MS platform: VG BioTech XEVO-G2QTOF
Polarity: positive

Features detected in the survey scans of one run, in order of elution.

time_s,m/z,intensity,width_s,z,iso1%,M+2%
437,111.521,4.2e2,0,-,-,-
437,154.991,4.1e2,3,-,-,-
437,214.092,6.5e2,1,-,-,-
437,184.984,4.8e2,1,-,-,-
437,169.977,3.8e2,1,-,-,-
437,128.950,2.9e2,1,-,-,-
437,111.524,3.3e2,1,-,-,-
437,110.523,2.9e2,1,-,-,-
438,141.003,3.0e2,2,-,-,-
438,154.989,3.7e2,1,-,-,-
438,113.016,3.7e2,1,-,-,-
438,140.999,4.0e2,2,-,-,-
438,111.521,3.5e2,2,-,-,-
438,128.953,3.2e2,1,-,-,-
438,159.962,2.7e2,5,-,-,-
439,158.027,5.9e2,3,-,-,-
439,158.005,3.6e2,1,-,-,-
439,113.963,3.5e2,2,-,-,-
439,156.967,2.8e2,2,-,-,-
440,110.522,3.4e2,3,-,-,-
440,335.061,3.3e2,1,-,-,-
440,128.950,5.3e2,2,-,-,-
440,141.957,4.8e2,2,-,-,-
440,171.992,3.4e2,1,-,-,-
440,141.960,5.1e2,1,-,-,-
440,158.023,2.8e2,1,-,-,-
440,182.964,2.7e2,1,-,-,-
440,169.975,3.1e2,1,-,-,-
441,139.988,3.7e2,2,-,-,-
441,171.151,2.8e2,2,-,-,-
441,111.524,3.1e2,1,-,-,-
442,111.521,3.8e2,1,-,-,-
442,169.978,2.8e2,3,-,-,-
442,184.985,4.9e2,5,-,-,-
442,186.982,2.9e2,2,-,-,-
442,111.524,2.7e2,2,-,-,-
442,159.966,3.0e2,2,-,-,-
443,199.986,3.8e2,1,-,-,-
443,130.006,2.8e2,1,-,-,-
443,171.993,3.6e2,1,-,-,-
444,154.994,4.4e2,1,-,-,-
444,110.522,2.6e2,2,-,-,-
445,140.995,3.1e2,1,-,-,-
445,214.086,2.9e2,1,-,-,-
446,199.992,3.2e2,1,-,-,-
446,141.962,2.7e2,1,-,-,-
447,199.988,5.1e2,1,-,-,-
447,288.291,4.6e2,4,-,-,-
447,158.002,4.4e2,3,-,-,-
447,141.958,5.7e2,3,-,-,-
447,110.521,4.7e2,1,-,-,-
447,113.963,3.2e2,2,-,-,-
448,182.985,6.0e2,2,-,-,-
449,137.988,3.3e2,2,-,-,-
449,199.988,4.9e2,2,-,-,-
449,288.290,5.7e2,1,1,21,-
450,130.008,2.8e2,3,-,-,-
450,169.974,2.8e2,0,-,-,-
450,171.151,3.6e2,3,-,-,-
451,141.961,4.1e2,1,-,-,-
451,110.522,3.8e2,1,-,-,-
451,199.986,5.0e2,1,-,-,-
451,158.003,3.4e2,2,-,-,-
451,159.967,3.6e2,2,-,-,-
452,156.966,2.6e2,2,-,-,-
452,171.993,4.7e2,2,-,-,-
452,113.964,3.6e2,2,-,-,-
452,130.005,2.7e2,0,-,-,-
452,223.989,2.6e2,1,-,-,-
453,154.990,4.0e2,2,-,-,-
453,112.517,3.3e2,1,-,-,-
453,171.992,2.7e2,1,-,-,-
453,128.950,3.4e2,3,-,-,-
454,158.002,3.2e2,1,-,-,-
454,154.993,3.2e2,0,-,-,-
454,279.095,2.7e2,1,-,-,-
454,169.977,4.0e2,2,-,-,-
454,139.989,2.8e2,1,-,-,-
454,110.521,3.1e2,2,-,-,-
455,199.986,3.5e2,1,-,-,-
455,111.524,2.8e2,1,-,-,-
455,171.993,3.7e2,3,-,-,-
455,154.992,3.6e2,1,-,-,-
456,141.959,5.5e2,3,-,-,-
456,199.988,3.6e2,2,-,-,-
456,154.989,2.9e2,3,-,-,-
456,158.005,3.6e2,3,-,-,-
456,171.997,2.9e2,1,-,-,-
456,159.963,3.4e2,2,-,-,-
457,184.986,5.2e2,7,-,-,-
457,171.149,2.9e2,3,-,-,-
457,154.994,3.6e2,1,-,-,-
457,159.967,3.0e2,1,-,-,-
457,110.523,2.9e2,2,-,-,-
457,139.987,3.0e2,1,-,-,-
458,139.990,2.7e2,1,-,-,-
458,137.988,3.0e2,1,1,18,-
458,141.959,4.3e2,4,-,-,-
458,110.520,3.0e2,1,-,-,-
459,158.002,4.0e2,1,-,-,-
459,199.986,2.7e2,1,-,-,-
459,128.951,4.4e2,2,-,-,-
459,171.147,2.6e2,1,-,-,-
460,113.964,3.8e2,1,-,-,-
460,113.016,2.8e2,1,-,-,-
460,156.964,2.8e2,3,-,-,-
460,169.979,2.9e2,1,-,-,-
460,199.989,3.3e2,2,-,-,-
460,171.995,3.1e2,2,-,-,-
461,171.149,3.3e2,1,-,-,-
461,110.521,3.6e2,4,-,-,-
461,169.976,3.2e2,1,-,-,-
461,112.519,2.9e2,1,-,-,-
462,159.964,4.0e2,1,-,-,-
462,130.007,2.9e2,2,-,-,-
462,130.970,3.4e2,1,-,-,-
462,184.984,4.7e2,1,-,-,-
462,176.973,3.2e2,1,-,-,-
463,141.960,3.5e2,1,-,-,-
463,186.979,3.1e2,1,-,-,-
463,149.022,4.5e2,2,-,-,-
464,199.991,3.3e2,2,-,-,-
464,177.053,4.2e2,1,-,-,-
464,111.522,3.9e2,1,-,-,-
465,139.987,2.6e2,2,-,-,-
465,199.988,4.1e2,3,-,-,-
465,182.982,4.4e2,2,-,-,-
465,112.518,2.9e2,2,-,-,-
466,113.964,3.4e2,1,1,14,-
466,141.963,2.8e2,1,-,-,-
466,109.021,2.6e2,1,-,-,-
466,182.989,4.4e2,1,-,-,-
466,111.521,5.8e2,1,-,-,-
466,130.963,4.0e2,1,1,15,-
467,156.966,3.6e2,4,-,-,-
467,176.972,2.6e2,1,-,-,-
467,154.990,5.1e2,2,-,-,-
467,159.967,2.6e2,1,-,-,-
467,113.016,3.0e2,1,-,-,-
467,137.987,3.2e2,1,-,-,-
467,171.993,3.4e2,3,-,-,-
467,199.985,3.4e2,1,-,-,-
467,158.002,3.9e2,2,-,-,-
467,128.951,4.6e2,2,-,-,-
467,130.010,2.7e2,1,-,-,-
468,154.992,3.8e2,2,-,-,-
468,109.024,2.7e2,1,-,-,-
468,184.986,6.0e2,3,-,-,-
468,141.957,4.2e2,1,-,-,-
468,158.004,2.8e2,1,-,-,-
469,169.975,2.8e2,1,-,-,-
469,110.520,2.9e2,3,-,-,-
469,171.148,3.3e2,2,-,-,-
469,112.517,2.7e2,1,-,-,-
470,139.987,3.7e2,2,-,-,-
470,128.953,2.8e2,1,-,-,-
470,199.989,3.5e2,2,-,-,-
471,141.959,4.9e2,3,-,-,-
471,169.977,2.8e2,2,-,-,-
471,111.522,4.6e2,1,-,-,-
471,128.949,3.6e2,1,-,-,-
471,139.988,4.6e2,2,-,-,-
471,186.981,3.0e2,1,-,-,-
471,137.987,2.9e2,2,-,-,-
472,111.520,5.8e2,1,-,-,-
472,171.995,2.8e2,1,-,-,-
472,130.006,2.8e2,1,-,-,-
472,182.986,5.6e2,1,-,-,-
473,154.990,4.4e2,5,-,-,-
473,169.978,2.7e2,2,-,-,-
473,171.147,3.0e2,1,-,-,-
473,112.520,2.9e2,2,-,-,-
474,113.015,3.5e2,1,-,-,-
474,130.009,2.8e2,1,-,-,-
474,110.521,3.6e2,1,-,-,-
474,113.016,2.9e2,1,-,-,-
474,139.988,2.8e2,2,-,-,-
474,171.992,3.2e2,3,-,-,-
475,137.988,3.2e2,1,-,-,-
475,128.951,3.4e2,2,-,-,-
475,169.977,3.1e2,2,-,-,-
475,186.980,2.8e2,1,-,-,-
476,113.017,3.5e2,1,-,-,-
476,199.987,4.6e2,1,-,-,-
476,139.985,3.4e2,1,-,-,-
476,156.966,2.7e2,1,-,-,-
477,112.520,3.6e2,1,-,-,-
477,130.970,3.8e2,1,-,-,-
477,184.986,6.2e2,5,-,-,-
478,141.959,5.8e2,3,-,-,-
478,159.967,3.1e2,1,-,-,-
478,159.963,3.7e2,3,-,-,-
478,139.987,3.6e2,2,-,-,-
478,186.981,3.2e2,3,-,-,-
478,156.966,2.9e2,1,-,-,-
478,112.518,2.9e2,2,-,-,-
478,113.018,3.6e2,1,-,-,-
479,137.988,4.2e2,3,-,-,-
480,130.969,5.2e2,1,-,-,-
481,154.990,5.0e2,2,-,-,-
